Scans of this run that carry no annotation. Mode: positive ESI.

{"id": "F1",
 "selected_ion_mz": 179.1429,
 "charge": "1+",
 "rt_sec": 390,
 "mass_to_charge": [179.1428,161.1323,95.0859,119.0856,135.1168,133.1011,81.0704,105.0702,93.0702,121.1013,91.0547,107.0859,123.0806,79.0547,97.0651,109.1014],
 "abundance": [100,76,25,23,21,18,13,11,11,10,7,6,4,3,3,3]}

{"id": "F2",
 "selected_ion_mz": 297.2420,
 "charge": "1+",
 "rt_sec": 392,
 "mass_to_charge": [279.2314,141.1272,121.1012,81.0704,233.2258,95.0858,123.1169,251.2363,261.2209,297.2417,97.1015,111.1170,135.1168,123.0804,195.1738,159.1376,109.1014,125.1323,83.0860,177.1636,107.0857,243.2107],
 "abundance": [100,96,65,25,22,22,21,20,20,19,17,14,11,11,10,10,10,9,9,8,8,8]}

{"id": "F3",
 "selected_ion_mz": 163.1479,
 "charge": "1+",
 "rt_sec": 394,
 "mass_to_charge": [163.1479,107.0858,121.1013,93.0703,81.0704,95.0860,135.1167,79.0548,83.0860,139.9819,105.0339],
 "abundance": [100,42,30,21,18,17,9,8,6,2,2]}

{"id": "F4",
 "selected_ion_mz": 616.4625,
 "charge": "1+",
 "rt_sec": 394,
 "mass_to_charge": [89.0602,133.0859,616.4625,599.4357,177.1119,459.2792,85.1016,221.1381,273.2417,87.0444,117.0911,141.1637,283.1746,131.0703,99.1171,239.1485,415.2532,229.2160,309.1893],
 "abundance": [100,86,63,43,36,25,18,11,8,8,7,7,5,5,4,3,3,3,3]}

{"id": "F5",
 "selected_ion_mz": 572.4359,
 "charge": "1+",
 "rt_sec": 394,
 "mass_to_charge": [89.0602,133.0859,555.4096,572.4362,177.1120,415.2533,85.1017,221.1383,141.1637,273.2418,87.0445,283.1742,117.0912,371.2274,327.2003,99.1170,131.0703,239.1488],
 "abundance": [100,88,52,49,38,33,17,9,8,7,7,6,6,5,5,3,3,3]}

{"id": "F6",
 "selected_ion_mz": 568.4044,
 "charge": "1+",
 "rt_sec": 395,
 "mass_to_charge": [225.1846,551.3782,89.0602,568.4057,133.0859,163.1479,177.1121],
 "abundance": [100,15,14,13,12,7,5]}

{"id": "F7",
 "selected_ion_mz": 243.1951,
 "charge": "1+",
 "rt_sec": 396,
 "mass_to_charge": [183.1742,109.1014,95.0859,165.1637,83.0860,81.0704,123.1169,189.1635,97.1015,207.1740,133.1011,225.1843],
 "abundance": [100,72,70,60,28,18,14,9,9,6,4,3]}

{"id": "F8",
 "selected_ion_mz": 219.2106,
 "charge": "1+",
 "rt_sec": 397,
 "mass_to_charge": [219.2104,135.1168,121.1012,149.1324,163.1477,95.0859,107.0858,81.0704,93.0703,123.1169,109.1014,137.1323,177.1636,79.0549,83.0859,97.1015,151.1480,191.1788,111.1171],
 "abundance": [100,28,24,24,15,13,12,11,9,9,8,7,6,3,3,2,2,1,1]}

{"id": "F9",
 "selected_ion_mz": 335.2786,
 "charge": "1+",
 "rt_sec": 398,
 "mass_to_charge": [195.1225,89.0601,133.0858,335.2782,85.1016,177.1119,151.0964,107.0705],
 "abundance": [100,66,47,17,11,11,8,7]}

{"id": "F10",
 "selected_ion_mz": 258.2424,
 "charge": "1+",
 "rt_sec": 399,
 "mass_to_charge": [258.2424,230.2475,240.2318,212.2367],
 "abundance": [100,52,20,3]}

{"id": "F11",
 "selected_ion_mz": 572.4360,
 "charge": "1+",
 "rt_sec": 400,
 "mass_to_charge": [89.0601,133.0858,555.4095,572.4357,177.1119,415.2529,85.1016,229.2160,221.1378,273.2426,87.0445,117.0911,141.1635,283.1743,371.2256,185.1898,99.1171,309.1890,265.1645,131.0703,327.2017],
 "abundance": [100,85,65,64,41,27,19,15,10,10,7,7,7,6,4,4,4,3,3,3,3]}

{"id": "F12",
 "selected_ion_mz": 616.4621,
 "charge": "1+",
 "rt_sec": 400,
 "mass_to_charge": [89.0601,133.0858,616.4625,599.4354,177.1119,85.1016,459.2790,229.2160,273.2421,221.1380,87.0445,117.0911,419.2611,95.0859,141.1635,131.0701,283.1746,175.0965,539.3054,415.2543,185.1893,99.1171],
 "abundance": [100,85,65,47,37,20,14,12,11,10,10,10,10,10,6,5,5,4,4,4,4,3]}

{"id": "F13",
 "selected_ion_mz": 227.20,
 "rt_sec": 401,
 "mass_to_charge": [191.1791,135.1167,209.1897,83.0860,95.0858,121.1012,227.2002,97.1015,109.1013,81.0704,107.0857,149.1323,139.1116,111.1170,125.0960,153.1272,85.1015,97.0650,111.0806,93.0702,123.1170,115.0755],
 "abundance": [100,58,48,44,43,41,40,35,32,28,24,24,24,23,21,20,19,18,18,16,11,9]}

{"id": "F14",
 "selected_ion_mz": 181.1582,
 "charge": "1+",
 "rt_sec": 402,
 "mass_to_charge": [163.1479,181.1584,83.0860,107.0857,81.0704,97.1015,121.1012,95.0859,93.0703,109.1014,97.0652,111.0806,123.1168,135.1167,125.0962,85.0653,79.0547,137.1323,99.0808,111.1173],
 "abundance": [100,90,31,30,27,25,22,22,13,13,11,10,9,9,7,6,5,4,3,3]}

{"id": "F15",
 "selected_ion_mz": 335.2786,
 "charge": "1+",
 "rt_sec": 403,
 "mass_to_charge": [89.0601,195.1225,133.0858,335.2787,85.1017,177.1120,151.0964,107.0704,229.2157,185.1898],
 "abundance": [100,79,58,54,21,15,8,7,5,3]}

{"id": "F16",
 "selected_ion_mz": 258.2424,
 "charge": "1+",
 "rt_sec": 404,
 "mass_to_charge": [230.2475,258.2423,240.2317,212.2372],
 "abundance": [100,97,36,4]}

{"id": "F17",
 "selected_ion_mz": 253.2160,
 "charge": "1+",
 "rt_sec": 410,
 "mass_to_charge": [95.0859,81.0704,109.1014,217.1948,207.2105,123.1169,235.2052,253.2158,141.1273,97.1015,137.1323,83.0860,111.1170,151.1480,121.1014,135.1167,125.1326,147.1167,151.1115,161.1321,133.1010,137.0960],
 "abundance": [100,83,76,60,52,48,46,42,35,26,26,26,25,19,15,15,13,12,9,8,8,8]}

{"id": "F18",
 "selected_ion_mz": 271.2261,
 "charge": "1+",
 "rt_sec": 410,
 "mass_to_charge": [95.0859,217.1948,207.2105,235.2053,109.1014,81.0704,253.2158,123.1169,141.1271,137.1323,111.1170,97.1015,83.0860,151.1480,121.1012,125.1325,135.1168,211.2053,271.2256,147.1165,193.1947,161.1319],
 "abundance": [100,83,82,81,77,75,72,59,57,42,41,38,34,27,20,19,19,16,16,14,14,13]}

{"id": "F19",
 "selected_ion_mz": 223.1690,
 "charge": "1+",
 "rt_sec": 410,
 "mass_to_charge": [177.1636,223.1689,121.1013,205.1585,95.0859,135.1167,187.1479,107.0858,81.0704,93.0702,163.1479,109.1014,137.1324,79.0547],
 "abundance": [100,33,30,28,18,14,11,11,10,9,7,5,5,4]}

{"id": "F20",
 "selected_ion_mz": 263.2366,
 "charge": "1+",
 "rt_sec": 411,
 "mass_to_charge": [263.2366,245.2260,95.0859,109.1013,81.0704,123.1169,121.1011,165.1636,161.1323,149.1325,133.1010,163.1479,147.1166,135.1166,175.1479,137.1325,179.1789,189.1633,107.0858,151.1478,119.0858,93.0703],
 "abundance": [100,51,19,16,15,11,9,9,8,8,7,7,7,6,6,5,5,5,4,4,4,4]}

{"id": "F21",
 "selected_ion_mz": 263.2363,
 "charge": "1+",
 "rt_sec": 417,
 "mass_to_charge": [263.2365,245.2261,95.0859,109.1014,81.0704,121.1013,149.1326,123.1170,165.1637,135.1168,133.1012,161.1323,147.1168,163.1478,175.1480,179.1796,107.0857,137.1324,189.1638,119.0859,83.0860,93.0703],
 "abundance": [100,50,20,18,15,11,10,10,9,9,9,8,8,7,7,6,6,6,6,5,4,4]}

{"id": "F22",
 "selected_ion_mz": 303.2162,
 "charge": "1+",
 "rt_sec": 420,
 "mass_to_charge": [183.1741,103.0392,227.2001,95.0859,109.1014,85.1016,201.1847,83.0860,81.0704,123.1169,165.1635,97.1015],
 "abundance": [100,93,89,45,37,24,21,14,11,8,7,7]}

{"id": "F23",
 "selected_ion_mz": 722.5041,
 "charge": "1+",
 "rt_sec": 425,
 "mass_to_charge": [722.5075,133.0858,89.0601,705.4772,291.2312,177.1120,87.0445,247.2051,131.0702,85.1016,335.2576,175.0964,165.0909,121.0648,221.1380,147.0804,209.1171,191.1065,273.2208,211.1324,579.3374,317.2476],
 "abundance": [100,97,94,54,44,36,27,25,16,16,12,11,11,9,8,8,6,6,6,5,5,5]}

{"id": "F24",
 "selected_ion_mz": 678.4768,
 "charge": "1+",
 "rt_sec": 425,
 "mass_to_charge": [678.4836,133.0859,89.0602,661.4516,291.2313,177.1120,87.0445,247.2053,85.1017,165.0909,131.0703,335.2576,121.0649,221.1377,175.0965,535.3096,147.0803,209.1173,273.2213,191.1065,235.1323,317.2476],
 "abundance": [100,95,91,67,49,37,24,22,16,13,13,12,11,10,9,7,6,6,5,5,5,5]}

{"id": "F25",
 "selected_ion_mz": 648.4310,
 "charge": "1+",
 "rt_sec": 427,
 "mass_to_charge": [648.4321,103.0393,87.0445,291.2315,89.0602,133.0858,131.0702,175.0964,247.2054,631.4053,147.0651,235.1157,85.1017,177.1120,165.0910,191.0914,505.2636,335.2577,121.0650,219.1219,209.1177,147.0802],
 "abundance": [100,73,39,31,28,27,18,17,16,16,15,11,11,10,10,9,9,8,7,6,5,5]}

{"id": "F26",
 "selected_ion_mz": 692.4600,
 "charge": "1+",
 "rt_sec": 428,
 "mass_to_charge": [692.4580,103.0393,133.0858,87.0445,89.0601,291.2313,131.0701,247.2053,177.1117,147.0650,85.1016,675.4280,175.0965,191.0914,255.2092,335.2557,165.0910,121.0649,235.1145,147.0793,219.1227,209.1171],
 "abundance": [100,63,42,39,37,31,17,16,14,12,12,12,12,11,9,9,9,8,7,6,5,5]}

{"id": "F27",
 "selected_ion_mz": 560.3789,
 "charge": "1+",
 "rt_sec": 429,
 "mass_to_charge": [560.3789,103.0392,87.0445,417.2111,131.0702,291.2313,543.3533,175.0962,133.0858,89.0601,285.1693,165.0908,247.2052,147.0650,303.2313,121.0648,209.1172,85.1016,235.1159,191.0912,335.2570,177.1121],
 "abundance": [100,87,49,45,43,34,32,28,26,24,21,19,17,16,14,14,13,13,13,11,10,9]}

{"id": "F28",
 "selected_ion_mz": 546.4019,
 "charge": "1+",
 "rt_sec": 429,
 "mass_to_charge": [529.3727,133.0858,89.0601,546.3995,291.2312,403.2319,177.1119,165.0908,247.2051,121.0648,335.2574,85.1016,209.1169,87.0445,221.1377,147.0802,315.1794,191.1063,131.0700,289.2520,359.2054,211.1323],
 "abundance": [100,74,67,42,41,40,28,24,20,17,17,14,14,9,8,6,5,5,5,5,4,4]}

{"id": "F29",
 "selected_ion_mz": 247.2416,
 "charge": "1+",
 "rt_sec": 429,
 "mass_to_charge": [247.2416,135.1167,121.1012,149.1323,95.0859,163.1479,81.0703,109.1013,177.1635,107.0857,191.1791,93.0702,123.1168,151.1480,137.1323,83.0860,165.1636,205.1946,97.1015,79.0547,111.1169,179.1791],
 "abundance": [100,24,20,19,15,13,12,10,9,9,7,7,7,4,4,4,4,3,3,2,1,1]}

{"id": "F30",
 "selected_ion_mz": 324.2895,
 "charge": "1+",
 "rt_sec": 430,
 "mass_to_charge": [265.2519,247.2414,283.2624,135.1166,85.1015,149.1322,163.1477,97.1014,139.1114,153.1270,95.0858,83.0859,167.1426,121.1011,177.1634,81.0703,109.1012,181.1582,125.0960,199.1688,185.1532,195.1740],
 "abundance": [100,73,57,22,22,22,19,18,17,17,16,16,15,15,14,13,13,13,12,11,11,11]}

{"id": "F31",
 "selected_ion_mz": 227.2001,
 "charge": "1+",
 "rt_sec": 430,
 "mass_to_charge": [227.2001,191.1791,135.1167,209.1896,95.0859,83.0860,97.1015,121.1012,109.1014,81.0704,139.1116,149.1323,125.0961,107.0856,111.1170,97.0650,111.0807,85.1016,153.1272,93.0702,123.1167,121.0648],
 "abundance": [100,53,31,30,21,20,19,18,17,15,15,14,13,12,12,11,10,10,10,9,7,5]}

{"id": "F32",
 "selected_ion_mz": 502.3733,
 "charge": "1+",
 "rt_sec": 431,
 "mass_to_charge": [485.3466,359.2057,133.0858,89.0601,291.2313,165.0908,502.3735,177.1119,121.0648,247.2051,209.1170,85.1016,335.2578,147.0803,271.1536,87.0445,315.1797,221.1376],
 "abundance": [100,70,54,50,32,28,22,20,18,14,13,11,7,6,6,5,4,3]}

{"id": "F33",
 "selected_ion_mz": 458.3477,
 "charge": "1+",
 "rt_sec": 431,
 "mass_to_charge": [315.1796,441.3204,133.0858,89.0601,165.0908,121.0648,291.2311,209.1169,458.3458,85.1016,247.2052,177.1121,227.1273],
 "abundance": [100,76,32,30,25,19,13,12,11,9,7,6,4]}

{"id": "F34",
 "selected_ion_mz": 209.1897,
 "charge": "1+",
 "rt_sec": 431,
 "mass_to_charge": [209.1896,191.1791,135.1167,95.0858,121.1012,109.1014,81.0704,83.0860,149.1323,107.0857,97.1015,111.1170,123.1168,93.0702,97.0651,111.0807,125.0964,85.0653,99.0807,139.1117,163.1478,79.0548],
 "abundance": [100,91,42,32,31,29,19,17,16,15,15,12,11,10,10,9,8,5,5,4,4,4]}

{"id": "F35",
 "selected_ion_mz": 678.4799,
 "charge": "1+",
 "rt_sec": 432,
 "mass_to_charge": [678.4883,133.0858,89.0601,661.4511,291.2313,177.1120,87.0445,247.2052,131.0702,85.1016,165.0908,335.2573,221.1375,121.0648,175.0965,147.0802,535.3110,149.0961,235.1323,209.1175,211.1333,283.1743],
 "abundance": [100,84,84,63,47,34,24,22,13,12,12,12,11,10,10,9,8,7,5,5,4,4]}

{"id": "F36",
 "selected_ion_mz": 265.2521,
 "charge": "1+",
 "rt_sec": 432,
 "mass_to_charge": [265.2521,247.2416,95.0859,135.1168,97.1015,83.0860,109.1014,121.1013,81.0703,149.1323,111.1171,163.1479,123.1169,177.1637,151.1479,137.1322,93.0703,191.1792,107.0856,165.1631,97.0650,85.1018],
 "abundance": [100,54,21,18,18,16,16,15,15,14,12,9,8,7,6,6,5,5,5,5,4,3]}

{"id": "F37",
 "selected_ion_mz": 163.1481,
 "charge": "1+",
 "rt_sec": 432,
 "mass_to_charge": [163.1479,107.0857,121.1013,81.0704,93.0702,95.0858,135.1168,79.0547,83.0860,91.0543],
 "abundance": [100,39,30,20,19,16,8,8,4,1]}

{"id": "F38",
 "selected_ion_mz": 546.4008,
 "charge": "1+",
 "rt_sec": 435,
 "mass_to_charge": [529.3729,133.0859,89.0601,546.3997,403.2318,291.2314,177.1120,165.0908,247.2051,121.0648,335.2577,209.1170,85.1016,289.2516,87.0446,147.0802,469.3159,315.1796,221.1375,409.2935,271.2411,349.2731],
 "abundance": [100,62,58,42,36,36,25,19,17,14,12,11,10,8,8,7,6,5,5,5,4,4]}

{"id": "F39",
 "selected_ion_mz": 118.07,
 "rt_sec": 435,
 "mass_to_charge": [95.0495,105.0450,77.0391],
 "abundance": [100,17,10]}

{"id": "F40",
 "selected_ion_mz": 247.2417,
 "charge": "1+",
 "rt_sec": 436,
 "mass_to_charge": [247.2417,135.1168,121.1013,149.1324,95.0860,163.1480,109.1013,177.1635,81.0704,107.0859,191.1789,93.0702,123.1168,151.1480,137.1325,165.1635,97.1015,205.1949,83.0860,79.0548,111.1169,124.0865],
 "abundance": [100,23,19,17,12,12,10,10,10,8,7,6,6,4,4,3,3,3,3,2,1,1]}

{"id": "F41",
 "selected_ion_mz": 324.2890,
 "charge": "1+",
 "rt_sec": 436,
 "mass_to_charge": [265.2521,247.2417,283.2627,85.1017,149.1323,135.1167,163.1480,139.1116,97.1015,95.0859,83.0860,153.1272,121.1013,177.1636,81.0704,181.1585,167.1429,109.1014,185.1534,191.1792,171.1377,199.1691],
 "abundance": [100,70,58,22,21,21,18,16,16,16,15,15,14,14,12,12,12,12,10,10,10,10]}

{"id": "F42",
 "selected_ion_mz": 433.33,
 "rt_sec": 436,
 "mass_to_charge": [273.2208,433.3306,415.3200,255.2104,309.2783,357.2782,397.3094,152.1068,161.1323,89.0600],
 "abundance": [100,78,66,44,43,11,5,3,3,3]}

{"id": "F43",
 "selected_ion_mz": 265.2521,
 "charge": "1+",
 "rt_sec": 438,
 "mass_to_charge": [265.2520,247.2416,95.0859,135.1167,97.1015,121.1012,83.0860,109.1014,81.0704,149.1323,111.1170,123.1167,163.1476,177.1633,137.1324,151.1478,191.1786,107.0858,93.0702,165.1635,125.1324,111.0808],
 "abundance": [100,47,17,15,15,14,14,13,13,12,9,8,8,6,6,5,4,4,4,3,3,3]}

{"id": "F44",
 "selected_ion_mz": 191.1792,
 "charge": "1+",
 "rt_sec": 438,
 "mass_to_charge": [191.1792,135.1167,121.1013,107.0858,109.1013,95.0859,149.1322,93.0702,81.0703,79.0547,123.1166,163.1475,97.1016],
 "abundance": [100,41,38,20,20,16,15,13,8,5,5,2,2]}

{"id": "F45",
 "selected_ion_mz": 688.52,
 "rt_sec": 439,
 "mass_to_charge": [89.0601,133.0858,688.5229,671.4937,177.1119,257.2474,85.1016,117.0912,87.0445,301.2737,221.1385,97.1013,131.0703,503.3078,161.1176,283.1762,213.2216,447.3481,309.1916,175.0970,327.2020,227.2013],
 "abundance": [100,78,69,42,36,15,14,11,11,11,7,5,5,5,5,5,4,4,3,3,3,3]}

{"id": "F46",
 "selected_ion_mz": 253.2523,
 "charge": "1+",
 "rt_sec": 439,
 "mass_to_charge": [141.1272,253.2522,123.1169,81.0704,109.1014,95.0859,235.2416,97.1015,83.0860,111.1170,137.1324,169.1580,151.1478,125.1327,99.0807,85.1015,165.1635],
 "abundance": [100,82,43,42,37,36,22,20,18,13,9,6,4,4,4,3,3]}

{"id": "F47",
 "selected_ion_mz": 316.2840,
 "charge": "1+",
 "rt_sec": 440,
 "mass_to_charge": [299.2576,263.2365,141.1272,245.2259,97.1015,281.2469,83.0860,111.1170,253.2521,81.0704,123.1168,95.0858,109.1014,125.1325],
 "abundance": [100,15,13,12,11,9,8,7,6,6,5,4,4,4]}

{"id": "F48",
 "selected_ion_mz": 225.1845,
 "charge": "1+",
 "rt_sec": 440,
 "mass_to_charge": [95.0859,81.0704,109.1014,123.1169,225.1841,97.1014,83.0861,189.1635,109.0649,99.0445,95.0496,207.1744,107.0857,93.0704,123.0804,133.1015,137.1322,97.0652,179.1795,111.1171,119.0857,85.1017],
 "abundance": [100,74,73,33,23,22,22,16,13,12,12,11,9,8,8,8,7,7,7,7,5,5]}

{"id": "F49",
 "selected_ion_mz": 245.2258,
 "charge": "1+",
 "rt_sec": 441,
 "mass_to_charge": [245.2260,133.1010,119.0857,147.1166,161.1322,175.1478,121.1012,149.1323,91.0546,163.1479,189.1634,105.0700,95.0859,109.1013,135.1168,107.0856,81.0704,93.0701,123.1168,203.1787,79.0548,137.1322],
 "abundance": [100,22,16,16,15,11,9,8,8,7,7,6,5,5,5,4,4,4,3,3,3,2]}

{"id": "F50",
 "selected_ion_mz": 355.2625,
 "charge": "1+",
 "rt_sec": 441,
 "mass_to_charge": [355.2630,309.2571,337.2518,215.1792,319.2411,107.0844,201.1635,147.1167,261.1848,213.1636,161.1324,121.1013,119.0855,81.0691,199.1476,255.1743,95.0846,159.1166,245.1528,145.1011,247.1686,109.1000],
 "abundance": [100,75,30,21,11,9,8,7,6,6,6,5,5,5,5,5,5,4,4,4,4,4]}

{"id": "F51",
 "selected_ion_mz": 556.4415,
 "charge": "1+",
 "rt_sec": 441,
 "mass_to_charge": [89.0602,133.0859,539.4147,556.4410,177.1120,257.2469,85.1017,371.2272,301.2737,221.1380,117.0913,87.0445,283.1740,111.1171,97.1015,327.2017,213.2211,239.1487],
 "abundance": [100,83,73,48,36,18,16,13,12,9,8,7,5,4,4,3,3,3]}

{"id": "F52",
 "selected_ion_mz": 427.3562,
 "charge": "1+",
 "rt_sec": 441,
 "mass_to_charge": [165.0909,427.3562,409.3459,177.1636,95.0859,109.1014,205.1219,189.1634,203.1786,193.1586,81.0704,219.1742,149.1327,391.3346,191.1792,121.1014,135.1165,201.1635,133.1009,107.0856,123.1172,163.1477],
 "abundance": [100,57,35,31,13,11,11,10,8,8,7,7,7,7,6,6,6,6,6,5,5,5]}

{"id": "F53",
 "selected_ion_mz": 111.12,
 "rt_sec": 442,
 "mass_to_charge": [88.0047,97.0099,93.0703,106.0150],
 "abundance": [100,85,9,7]}

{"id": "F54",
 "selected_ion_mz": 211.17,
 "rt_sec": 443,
 "mass_to_charge": [175.1480,193.1586,95.0860,109.1014,81.0705,133.1014,83.0862,151.1478,119.0855,97.1017,149.1323,135.1167,137.0962,147.1170,93.0704,107.0857,161.1323,211.1692,105.0699,121.1010,123.0805,151.1117],
 "abundance": [100,82,57,41,33,29,27,27,25,19,18,14,14,12,12,10,6,6,6,6,6,5]}

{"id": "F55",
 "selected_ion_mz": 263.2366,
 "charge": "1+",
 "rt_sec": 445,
 "mass_to_charge": [263.2366,245.2260,95.0859,81.0704,109.1014,161.1324,147.1168,133.1012,121.1014,123.1168,175.1480,107.0858,141.1274,135.1168,163.1478,119.0856,149.1323,189.1632,83.0860,165.1639,79.0547,93.0704],
 "abundance": [100,49,19,14,14,10,10,9,9,8,7,6,6,6,6,5,5,5,3,3,3,3]}

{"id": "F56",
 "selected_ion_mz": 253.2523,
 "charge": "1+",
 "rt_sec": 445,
 "mass_to_charge": [141.1273,253.2523,81.0704,123.1169,95.0859,109.1013,235.2416,97.1016,83.0862,111.1170,137.1322,169.1584,151.1483,85.0650],
 "abundance": [100,78,41,40,28,27,22,18,17,14,8,6,4,3]}

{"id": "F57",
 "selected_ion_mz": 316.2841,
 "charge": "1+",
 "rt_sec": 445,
 "mass_to_charge": [299.2577,263.2365,245.2261,141.1273,281.2470,97.1015,111.1171,83.0860,253.2523,81.0704,123.1168,109.1014,95.0859,125.1324,179.1428,165.1269],
 "abundance": [100,16,12,12,11,10,8,6,6,5,5,4,4,3,3,3]}

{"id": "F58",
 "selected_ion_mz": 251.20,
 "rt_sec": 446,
 "mass_to_charge": [205.1949,121.1012,135.1167,251.2002,233.1896,109.1014,215.1791,123.1168,149.1323,95.0859,81.0704,107.0857,93.0702,191.1791,163.1478,83.0860,165.1636,79.0547,149.0958,97.1015],
 "abundance": [100,42,33,30,28,18,17,15,14,14,11,10,9,5,5,5,4,4,4,3]}

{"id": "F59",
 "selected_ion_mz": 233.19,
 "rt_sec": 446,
 "mass_to_charge": [233.1897,215.1791,121.1012,135.1167,205.1949,95.0859,81.0704,109.1014,107.0858,133.1011,93.0703,149.1324,159.1166,189.1634,123.1169,145.1010,119.0856,131.0855,147.1166,79.0547,173.1322,161.1322],
 "abundance": [100,35,18,14,12,10,9,8,7,7,7,7,7,6,5,5,5,5,5,4,4,4]}

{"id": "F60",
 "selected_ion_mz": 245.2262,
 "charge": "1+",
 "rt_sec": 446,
 "mass_to_charge": [245.2261,133.1012,161.1322,119.0857,147.1168,175.1476,121.1012,149.1322,91.0547,163.1486,189.1635,105.0702,95.0857,109.1013,135.1168,81.0704,203.1794,93.0703,107.0857,123.1171,79.0548,137.9676],
 "abundance": [100,19,13,13,10,9,8,7,6,6,6,6,6,5,5,4,4,4,4,2,1,1]}

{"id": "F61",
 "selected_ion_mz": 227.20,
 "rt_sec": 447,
 "mass_to_charge": [227.2003,191.1792,135.1168,83.0860,209.1896,95.0858,109.1013,97.1015,121.1010,81.0704,97.0650,111.1173,139.1118,85.1018,149.1322,125.0959,153.1275,93.0702,121.0648,111.0806,107.0859,123.1168],
 "abundance": [100,31,18,17,15,12,12,10,10,9,7,7,7,6,6,6,6,5,5,4,4,3]}

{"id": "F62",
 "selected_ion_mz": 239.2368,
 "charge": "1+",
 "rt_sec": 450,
 "mass_to_charge": [95.0859,81.0704,109.1014,83.0860,97.1015,123.1169,137.1323,239.2369,111.1171,151.1481],
 "abundance": [100,45,44,36,21,17,7,7,5,3]}

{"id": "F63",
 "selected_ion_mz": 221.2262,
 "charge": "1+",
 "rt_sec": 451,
 "mass_to_charge": [95.0859,81.0704,109.1014,83.0860,123.1168,221.2262,97.1015,137.1323,151.1480,111.1171],
 "abundance": [100,52,48,20,17,15,10,8,6,3]}

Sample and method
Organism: Homo sapiens
Instrument: Q Exactive
Sample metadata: method: Q Exactive; material: feces
Dataset: AMG SeedGrant
Keywords: fecal, American gut, uk gut
